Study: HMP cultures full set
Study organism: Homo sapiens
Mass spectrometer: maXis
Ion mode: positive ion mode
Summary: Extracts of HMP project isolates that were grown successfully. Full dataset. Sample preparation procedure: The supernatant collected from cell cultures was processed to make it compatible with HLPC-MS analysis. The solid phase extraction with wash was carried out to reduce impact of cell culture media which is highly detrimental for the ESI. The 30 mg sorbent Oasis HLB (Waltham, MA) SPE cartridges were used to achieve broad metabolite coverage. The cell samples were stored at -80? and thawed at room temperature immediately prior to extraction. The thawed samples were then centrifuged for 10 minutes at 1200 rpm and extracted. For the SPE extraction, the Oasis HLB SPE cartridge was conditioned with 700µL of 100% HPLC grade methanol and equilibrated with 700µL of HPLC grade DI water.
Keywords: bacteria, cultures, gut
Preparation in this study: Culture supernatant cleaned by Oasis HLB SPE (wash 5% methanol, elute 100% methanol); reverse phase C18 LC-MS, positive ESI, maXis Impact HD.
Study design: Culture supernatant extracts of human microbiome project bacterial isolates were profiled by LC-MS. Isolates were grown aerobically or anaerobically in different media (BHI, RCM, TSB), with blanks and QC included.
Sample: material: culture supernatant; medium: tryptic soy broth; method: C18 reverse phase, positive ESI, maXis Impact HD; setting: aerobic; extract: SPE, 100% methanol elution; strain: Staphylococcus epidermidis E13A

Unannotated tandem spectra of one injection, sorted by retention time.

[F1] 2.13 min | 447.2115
strong | 86.086, 104.042, 183.139, 201.096, 211.134, 229.090, 316.175, 342.172, 447.211
weak | 84.034, 84.070, 87.090, 102.045, 110.062, 125.063, 126.044, 147.067, 148.050, 173.100, 181.089, 184.143, 185.103, 203.091, 219.125, 230.093, 231.090, 243.125, 294.170, 298.160, 317.178, 324.158, 343.175, 344.173, 429.204, 430.182, 445.213

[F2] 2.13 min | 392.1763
strong | 84.070, 120.071, 245.104
weak | 84.033, 86.086, 102.045, 110.061, 116.061, 121.075, 129.093, 130.042, 147.106, 148.051, 150.051, 173.082, 195.103, 197.124, 199.099, 215.127, 217.109, 227.109, 231.085, 244.114, 246.108, 376.676, 386.184

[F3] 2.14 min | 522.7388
strong | 84.068, 86.085, 129.090, 332.128
weak | 84.031, 87.089, 102.044, 110.059, 116.056, 120.069, 130.038, 131.106, 136.064, 139.076, 148.047, 157.081, 185.080, 201.109, 215.127, 229.106, 235.079, 239.137, 240.122, 242.137, 314.120, 333.132, 356.171, 373.156, 399.688, 406.201, 431.199, 449.217, 472.223, 513.734, 514.230, 522.735

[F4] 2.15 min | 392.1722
strong | 120.069, 245.100
weak | 84.033, 84.068, 86.085, 102.044, 110.060, 121.075, 129.091, 130.094, 148.051, 173.080, 186.113, 197.114, 199.097, 217.112, 218.123, 227.091, 244.112, 246.103, 261.085, 286.146, 349.657, 374.156

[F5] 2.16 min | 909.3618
strong | 215.123, 455.185
weak | 167.067, 169.119, 195.061, 213.071, 216.127, 241.066, 338.114, 456.188, 457.190

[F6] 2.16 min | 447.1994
strong | 86.084, 104.040, 183.135, 201.091, 211.129, 229.083, 316.165, 342.162, 447.199
weak | 84.030, 84.066, 110.060, 129.088, 136.063, 143.104, 164.093, 170.104, 171.099, 173.107, 181.083, 184.139, 202.092, 203.087, 215.122, 219.122, 230.123, 247.095, 253.105, 276.138, 317.171, 343.165, 366.180, 378.179, 396.188, 414.198, 432.209

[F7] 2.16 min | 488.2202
strong | 120.067, 147.063, 217.118, 244.113, 245.111, 341.160, 488.222
weak | 84.033, 84.067, 86.084, 98.046, 104.040, 121.070, 126.043, 129.089, 130.037, 181.083, 183.135, 198.097, 201.089, 211.129, 215.122, 216.107, 218.124, 227.085, 229.082, 243.118, 246.115, 260.141, 291.151, 316.166, 329.189, 342.163, 343.161, 357.188, 406.202

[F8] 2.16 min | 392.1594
strong | 120.067, 245.096, 392.156
weak | 84.068, 86.084, 101.058, 102.042, 103.042, 121.068, 126.046, 129.089, 130.038, 133.044, 148.047, 173.076, 199.096, 215.122, 217.114, 218.119, 227.086, 244.112, 246.100, 247.102, 286.146

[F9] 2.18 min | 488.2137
strong | 120.066, 217.114, 244.109, 245.109, 341.154, 488.213
weak | 86.083, 98.047, 104.038, 126.040, 130.034, 147.060, 183.131, 198.101, 201.093, 211.126, 212.111, 215.119, 216.105, 218.116, 227.083, 229.081, 229.135, 246.112, 260.140, 268.140, 291.148, 316.161, 317.169, 339.166, 342.158, 343.162, 357.184, 358.185, 406.204, 452.209

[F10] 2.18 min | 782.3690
strong | 116.056, 185.147, 213.141, 328.198
weak | 86.082, 117.060, 183.132, 186.151, 211.124, 214.145, 215.120, 216.124, 229.135, 326.183, 329.200, 455.180, 456.181

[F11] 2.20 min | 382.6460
strong | 167.060, 195.053, 196.037, 244.138, 259.046
weak | 84.028, 84.064, 86.080, 102.038, 115.022, 120.062, 127.068, 129.083, 130.068, 139.067, 147.093, 168.063, 178.028, 181.075, 185.070, 197.041, 213.063, 217.109, 218.112, 226.130, 231.054, 245.102, 245.140, 260.048, 264.107, 277.055, 286.138, 318.131, 342.146, 350.651, 351.151

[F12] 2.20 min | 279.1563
strong | 84.064, 86.080, 116.053, 129.083, 230.124
weak | 84.029, 117.056, 127.064, 130.087, 143.098, 185.142, 195.091, 197.140, 199.124, 208.136, 210.134, 212.115, 213.134, 228.144, 229.127, 231.127, 256.137

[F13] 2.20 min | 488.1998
strong | 120.063, 147.056, 217.108, 244.102, 245.101, 341.146, 488.198
weak | 84.064, 86.080, 98.043, 116.053, 126.037, 129.084, 130.032, 180.080, 198.094, 211.121, 212.102, 215.114, 216.097, 218.111, 227.075, 229.127, 246.106, 263.144, 291.139, 302.136, 311.168, 316.154, 321.146, 339.157, 342.145, 357.170, 406.190, 436.199, 486.241

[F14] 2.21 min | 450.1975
strong | 230.113, 366.164, 378.163, 396.173
weak | 84.064, 86.080, 110.054, 126.037, 129.084, 130.032, 138.035, 164.088, 171.091, 175.083, 194.096, 201.100, 207.089, 212.102, 215.113, 221.103, 231.113, 233.104, 249.097, 253.090, 261.094, 283.102, 288.161, 298.144, 315.123, 367.167, 379.165, 397.174, 414.181, 432.190, 433.190, 450.195

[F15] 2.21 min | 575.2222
strong | 120.063, 217.108, 230.088, 231.090, 245.101, 331.126, 428.168, 575.223
weak | 84.028, 86.080, 98.044, 102.037, 115.069, 121.065, 195.092, 198.098, 213.100, 215.114, 216.071, 216.116, 217.057, 226.093, 232.092, 234.082, 243.108, 244.109, 246.103, 314.102, 329.149, 330.146, 332.128, 343.170, 429.174, 470.194, 572.243, 573.266

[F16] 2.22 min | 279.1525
strong | 84.063, 116.051, 129.081
weak | 84.028, 86.079, 87.081, 101.089, 110.049, 117.053, 127.067, 130.085, 139.065, 181.109, 183.128, 185.141, 186.103, 197.141, 199.125, 208.131, 210.134, 212.113, 215.112, 228.142, 230.120, 231.123, 256.135, 270.150

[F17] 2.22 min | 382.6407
strong | 84.027, 102.036, 167.059, 196.036, 244.135, 259.042
weak | 84.064, 86.078, 101.052, 110.052, 115.021, 116.051, 120.061, 129.082, 130.069, 143.097, 147.092, 155.070, 168.058, 178.025, 181.074, 185.068, 195.051, 213.063, 217.105, 245.098, 245.138, 259.102, 264.104, 266.098, 277.049, 286.135, 300.129, 318.123, 342.143, 363.134

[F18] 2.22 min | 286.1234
strong | 84.027, 86.079, 133.041, 197.103, 213.060, 215.112, 243.104
weak | 84.064, 87.038, 88.021, 98.991, 102.037, 106.030, 110.053, 115.070, 116.012, 116.053, 120.059, 129.046, 129.082, 152.050, 156.056, 170.092, 185.075, 198.102, 211.095, 212.074, 214.062, 216.115, 217.103, 225.095, 228.120, 230.085, 235.082, 244.102, 245.097

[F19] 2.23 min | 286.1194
strong | 84.026, 86.077, 88.020, 102.035, 110.051, 120.060, 133.038, 197.101, 213.057, 215.109, 243.100
weak | 84.061, 87.036, 106.029, 116.050, 129.043, 129.078, 130.029, 169.082, 170.093, 198.098, 199.045, 199.075, 206.105, 211.089, 214.060, 216.113, 217.104, 225.091, 226.094, 227.082, 230.081, 231.084, 235.092, 244.101, 245.094

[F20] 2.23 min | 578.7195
strong | 217.088, 314.129, 578.719
weak | 84.026, 84.062, 86.078, 110.051, 120.059, 129.080, 139.063, 155.068, 167.055, 209.062, 218.092, 226.087, 235.085, 243.111, 245.093, 266.087, 315.129, 331.116, 337.104, 354.129, 419.666, 420.166, 428.157, 429.160, 456.681, 505.202, 519.197, 519.700, 569.714, 570.211, 575.208, 576.217, 576.724

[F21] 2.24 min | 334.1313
strong | 86.078, 141.080, 169.072, 263.102, 334.132
weak | 84.026, 84.063, 110.050, 116.051, 118.066, 120.059, 129.080, 130.028, 142.093, 156.046, 166.059, 170.076, 173.101, 181.068, 187.085, 187.116, 201.094, 215.109, 216.112, 217.106, 219.103, 220.106, 221.072, 222.076, 244.093, 249.064, 250.068, 264.105, 265.113, 307.078, 316.124

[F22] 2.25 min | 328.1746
strong | 229.119, 328.174
weak | 86.076, 116.048, 169.105, 183.120, 185.135, 197.097, 211.110, 213.126, 215.105, 216.109, 230.122

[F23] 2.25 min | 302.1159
strong | 84.025, 130.025, 136.051, 169.105, 197.097, 227.067, 244.091
weak | 84.060, 85.027, 86.076, 98.038, 101.051, 102.033, 107.027, 115.067, 119.026, 120.060, 127.100, 137.049, 139.098, 143.093, 147.051, 148.051, 152.057, 166.067, 181.076, 185.098, 187.091, 198.101, 215.093, 228.070, 233.092, 234.093, 245.093, 261.086, 262.085

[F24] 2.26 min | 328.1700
strong | 229.116
weak | 86.075, 116.046, 169.102, 185.132, 197.094, 213.124, 215.102, 230.119, 328.170

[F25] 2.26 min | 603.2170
strong | 244.088, 603.217
weak | 110.047, 130.024, 136.049, 147.048, 148.051, 166.031, 169.103, 197.095, 227.064, 233.089, 245.090, 261.080, 332.091, 360.133, 407.128, 408.128, 457.172, 504.163, 505.166

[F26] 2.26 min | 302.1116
strong | 84.023, 86.075, 130.024, 136.049, 147.048, 197.095, 227.064, 244.089
weak | 85.027, 87.076, 98.037, 101.051, 102.030, 110.046, 115.062, 119.024, 129.075, 131.027, 137.049, 155.054, 169.103, 169.216, 170.105, 171.082, 183.082, 198.096, 203.109, 211.072, 215.091, 221.068, 228.069, 233.089, 245.083, 261.081, 269.131, 298.123

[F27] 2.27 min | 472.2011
strong | 155.053, 169.104, 183.116, 211.108, 302.122, 339.184, 357.156, 367.175, 470.222, 472.202
weak | 84.024, 86.075, 110.046, 127.061, 130.023, 147.048, 156.054, 170.106, 171.080, 184.121, 197.094, 205.084, 226.119, 244.091, 245.072, 254.106, 260.117, 268.121, 303.126, 324.174, 340.185, 358.159, 359.134, 360.138, 368.175, 454.196

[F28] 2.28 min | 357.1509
strong | 84.022, 84.059, 86.074, 102.030, 115.061, 129.075, 130.021, 148.030, 226.076, 339.143
weak | 101.047, 101.084, 129.038, 130.079, 132.075, 181.099, 183.113, 197.090, 198.087, 200.140, 201.084, 210.121, 213.108, 227.103, 228.129, 229.076, 243.092, 247.081, 261.098, 261.130, 294.131, 309.136, 322.120, 325.166, 340.145, 342.190

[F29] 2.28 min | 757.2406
strong | 157.066, 757.240
weak | 126.028, 158.069, 167.048, 185.057, 186.060, 195.077, 197.091, 199.070, 215.098, 217.044, 227.061, 228.063, 234.067, 264.087, 282.094, 296.107, 324.098, 340.127, 383.125, 409.174, 411.117, 437.164, 454.150, 496.191, 524.179, 525.183, 573.188, 574.189, 638.201, 639.201, 670.222, 671.223, 739.230, 740.220

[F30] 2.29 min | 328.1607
strong | 229.110
weak | 169.098, 197.089, 230.113, 328.161

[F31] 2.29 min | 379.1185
strong | 86.073, 120.037, 157.063, 185.054, 227.059
weak | 84.020, 87.032, 87.078, 98.035, 102.029, 126.027, 130.019, 136.008, 136.046, 139.056, 167.048, 171.041, 186.053, 195.072, 197.091, 199.029, 199.068, 200.012, 215.094, 216.054, 217.042, 234.061, 235.046, 235.099, 264.089, 282.089, 318.092, 324.093, 327.102, 330.101, 340.122

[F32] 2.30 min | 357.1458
strong | 84.020, 84.058, 86.073, 102.030, 129.074, 148.028, 226.073, 229.074, 243.086
weak | 101.075, 106.023, 115.059, 116.044, 127.056, 130.020, 130.075, 131.024, 158.082, 169.101, 181.094, 183.113, 197.090, 198.087, 201.083, 210.122, 213.105, 215.096, 227.065, 227.100, 228.129, 247.066, 261.095, 294.124, 325.165, 339.141, 342.182

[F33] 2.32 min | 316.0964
strong | 229.104, 272.076
weak | 84.020, 86.070, 104.024, 112.057, 115.056, 120.050, 129.070, 130.018, 140.045, 141.069, 157.071, 183.082, 183.106, 185.050, 188.051, 195.032, 200.105, 202.046, 212.053, 213.038, 227.061, 230.105, 255.054, 273.077, 292.102

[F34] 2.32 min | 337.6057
strong | 143.082, 244.075
weak | 84.019, 102.025, 130.016, 136.042, 144.087, 147.041, 171.072, 227.053, 233.076, 234.081, 245.076, 261.065, 268.106

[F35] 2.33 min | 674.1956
strong | 244.072, 504.129
weak | 130.014, 136.039, 143.080, 147.038, 171.070, 227.049, 233.073, 234.079, 245.074, 261.062, 268.103, 403.141, 407.097, 431.131, 505.131, 506.135, 674.195

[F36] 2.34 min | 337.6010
strong | 143.081, 244.071
weak | 84.018, 86.070, 115.056, 119.017, 120.047, 130.015, 136.038, 144.083, 147.039, 148.041, 166.054, 169.091, 171.070, 172.074, 202.073, 226.069, 227.050, 233.072, 234.080, 240.113, 245.075, 261.063, 262.062, 268.103, 330.103

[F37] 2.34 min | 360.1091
strong | 116.038, 120.047, 217.082, 245.070, 263.078
weak | 86.068, 112.081, 121.052, 158.078, 218.083, 246.072, 247.052, 264.081, 360.109

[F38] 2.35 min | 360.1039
strong | 116.036, 120.046, 217.079, 245.068, 263.073
weak | 86.067, 103.022, 121.048, 158.075, 218.082, 246.070, 247.051, 264.076, 360.102

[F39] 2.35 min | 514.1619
strong | 415.119, 514.161
weak | 84.016, 86.067, 102.024, 127.049, 129.064, 132.065, 155.039, 159.034, 169.089, 187.022, 197.078, 198.079, 213.070, 214.072, 226.063, 243.070, 244.070, 254.086, 256.062, 261.082, 270.110, 284.054, 302.059, 302.097, 318.089, 325.105, 326.129, 355.111, 383.099, 384.097, 397.111, 401.107, 416.119, 496.158

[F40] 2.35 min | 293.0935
strong | 84.016, 86.068, 101.040, 102.023, 130.013, 226.061, 242.091
weak | 84.050, 85.018, 87.070, 110.043, 115.053, 118.051, 129.066, 131.015, 131.082, 132.067, 140.106, 148.021, 153.059, 169.090, 181.053, 181.091, 183.065, 197.077, 209.017, 210.107, 211.083, 214.096, 225.069, 227.050, 227.086, 243.090, 252.064, 261.099, 271.048
